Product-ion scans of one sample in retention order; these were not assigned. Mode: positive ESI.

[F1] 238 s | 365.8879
62.982 ... 28
74.986 ... 8
90.976 ... 15
129.988 ... 100
205.178 ... 7
313.108 ... 7
352.185 ... 6
354.879 ... 6
358.835 ... 8

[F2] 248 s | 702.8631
52.903 ... 5
90.977 ... 44
158.964 ... 56
226.952 ... 100
248.002 ... 7
362.926 ... 7

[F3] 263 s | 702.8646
69.893 ... 5
90.977 ... 47
122.013 ... 5
158.964 ... 61
226.952 ... 100
299.359 ... 5
362.926 ... 9
370.852 ... 5

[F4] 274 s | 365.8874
62.982 ... 12
68.061 ... 7
77.975 ... 6
90.977 ... 37
129.988 ... 100
135.001 ... 7
189.214 ... 7
209.842 ... 8
212.962 ... 7
240.834 ... 7

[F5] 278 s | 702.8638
65.016 ... 4
67.052 ... 3
72.885 ... 5
88.898 ... 3
90.977 ... 41
98.021 ... 4
120.062 ... 4
158.964 ... 60
178.104 ... 5
226.930 ... 5
226.951 ... 100
283.899 ... 4
362.927 ... 8

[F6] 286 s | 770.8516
90.977 ... 48
96.897 ... 6
138.003 ... 6
158.964 ... 51
190.978 ... 6
202.236 ... 6
226.951 ... 100
357.842 ... 6
428.809 ... 7
461.140 ... 6
525.699 ... 7

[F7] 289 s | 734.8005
87.968 ... 6
90.977 ... 66
158.965 ... 56
192.236 ... 7
212.001 ... 7
226.952 ... 100
362.924 ... 9

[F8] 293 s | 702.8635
65.027 ... 3
90.861 ... 3
90.977 ... 47
122.836 ... 3
132.102 ... 3
134.178 ... 4
158.964 ... 61
184.016 ... 3
226.929 ... 6
226.952 ... 100
265.921 ... 4
362.928 ... 14

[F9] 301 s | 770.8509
90.977 ... 39
99.110 ... 5
129.881 ... 6
158.964 ... 58
226.952 ... 100
261.070 ... 6
264.877 ... 7
333.383 ... 6
496.371 ... 6
559.093 ... 7

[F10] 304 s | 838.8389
60.988 ... 6
90.977 ... 32
158.964 ... 51
188.242 ... 7
226.952 ... 100
362.926 ... 9
427.526 ... 8
721.133 ... 8
753.077 ... 8
764.684 ... 10
765.796 ... 7

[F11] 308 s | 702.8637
70.033 ... 3
90.977 ... 53
122.945 ... 3
148.002 ... 4
158.964 ... 62
226.930 ... 3
226.952 ... 100
362.928 ... 11
431.928 ... 4
607.803 ... 3

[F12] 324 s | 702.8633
90.977 ... 42
158.964 ... 49
226.952 ... 100
362.926 ... 17
467.920 ... 3
561.742 ... 3
638.847 ... 3

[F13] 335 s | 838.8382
90.977 ... 49
158.964 ... 66
226.952 ... 100
323.687 ... 7
343.210 ... 7
505.333 ... 7

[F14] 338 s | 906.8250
78.872 ... 6
79.094 ... 7
90.977 ... 29
158.964 ... 48
226.952 ... 100
316.713 ... 7
362.926 ... 11
599.649 ... 8

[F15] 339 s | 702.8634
90.977 ... 45
148.042 ... 2
158.964 ... 60
196.960 ... 3
226.952 ... 100
294.939 ... 4
296.355 ... 3
317.716 ... 2
362.926 ... 12
366.873 ... 3

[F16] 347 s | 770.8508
90.977 ... 57
158.964 ... 64
226.952 ... 100
294.938 ... 6
362.927 ... 14
430.913 ... 6

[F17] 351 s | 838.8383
90.977 ... 40
158.964 ... 53
226.952 ... 100
294.939 ... 5
362.927 ... 15
430.914 ... 10

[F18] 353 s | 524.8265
90.977 ... 3
184.889 ... 100
185.889 ... 3
252.876 ... 81
253.876 ... 4
320.864 ... 37
320.899 ... 3
321.863 ... 2
388.852 ... 4
467.706 ... 2

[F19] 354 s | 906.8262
90.977 ... 41
158.964 ... 52
226.952 ... 100
260.938 ... 5
294.164 ... 6
362.926 ... 13
430.651 ... 6
430.916 ... 8
590.879 ... 6
620.098 ... 7

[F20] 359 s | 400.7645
86.097 ... 26
90.977 ... 32
184.074 ... 100
184.889 ... 51
188.932 ... 9
276.832 ... 13
293.152 ... 14
294.160 ... 7
371.247 ... 11
378.228 ... 7
395.354 ... 7

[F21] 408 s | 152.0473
58.066 ... 18
59.073 ... 26
68.943 ... 4
70.942 ... 32
72.937 ... 3
78.999 ... 3
82.014 ... 2
84.938 ... 3
84.960 ... 21
87.004 ... 3
88.004 ... 15
88.952 ... 15
89.002 ... 2
89.060 ... 2
92.950 ... 2
97.009 ... 12
100.014 ... 5
100.024 ... 16
102.948 ... 11
102.970 ... 3
105.003 ... 4
106.963 ... 2
111.968 ... 56
113.964 ... 18
115.964 ... 2
118.035 ... 4
125.964 ... 10
128.019 ... 19
129.021 ... 5
129.979 ... 39
130.017 ... 3
131.974 ... 2
133.973 ... 2
141.959 ... 4
146.030 ... 2
152.047 ... 100

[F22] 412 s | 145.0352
56.965 ... 3
62.929 ... 6
84.960 ... 100
85.963 ... 2
97.008 ... 5
98.096 ... 3
99.044 ... 4
102.970 ... 24
103.956 ... 4
116.972 ... 3
118.968 ... 3
120.981 ... 12
121.966 ... 34
122.019 ... 58

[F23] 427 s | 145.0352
56.965 ... 3
62.929 ... 4
84.960 ... 100
85.963 ... 2
97.008 ... 6
99.044 ... 6
102.970 ... 24
103.956 ... 2
120.981 ... 12
121.966 ... 21
122.019 ... 63

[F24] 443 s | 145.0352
56.965 ... 4
62.929 ... 2
84.960 ... 100
85.963 ... 3
97.008 ... 5
98.097 ... 2
99.044 ... 6
102.970 ... 28
120.981 ... 13
121.966 ... 15
122.019 ... 70

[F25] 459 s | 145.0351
56.965 ... 4
62.929 ... 2
84.960 ... 100
85.963 ... 2
97.008 ... 6
99.044 ... 6
102.970 ... 26
120.981 ... 13
121.966 ... 12
122.019 ... 67

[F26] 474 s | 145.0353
56.965 ... 4
84.960 ... 100
85.963 ... 3
97.008 ... 6
99.044 ... 6
102.970 ... 25
120.981 ... 11
121.966 ... 11
122.019 ... 71

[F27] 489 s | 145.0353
56.965 ... 3
84.960 ... 100
85.963 ... 2
97.008 ... 5
99.044 ... 5
100.112 ... 2
102.970 ... 25
120.981 ... 11
121.966 ... 10
122.019 ... 70

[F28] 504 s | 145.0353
56.965 ... 4
84.960 ... 100
85.963 ... 2
97.008 ... 5
99.044 ... 5
100.112 ... 3
102.970 ... 24
120.981 ... 12
121.966 ... 6
122.019 ... 61

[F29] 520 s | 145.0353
56.965 ... 3
84.960 ... 100
85.963 ... 3
97.008 ... 5
99.044 ... 5
100.112 ... 4
102.970 ... 26
120.981 ... 11
121.966 ... 9
122.019 ... 66

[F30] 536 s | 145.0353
56.965 ... 4
84.960 ... 100
97.008 ... 4
99.044 ... 5
100.112 ... 4
102.970 ... 24
120.981 ... 12
121.966 ... 7
122.019 ... 68
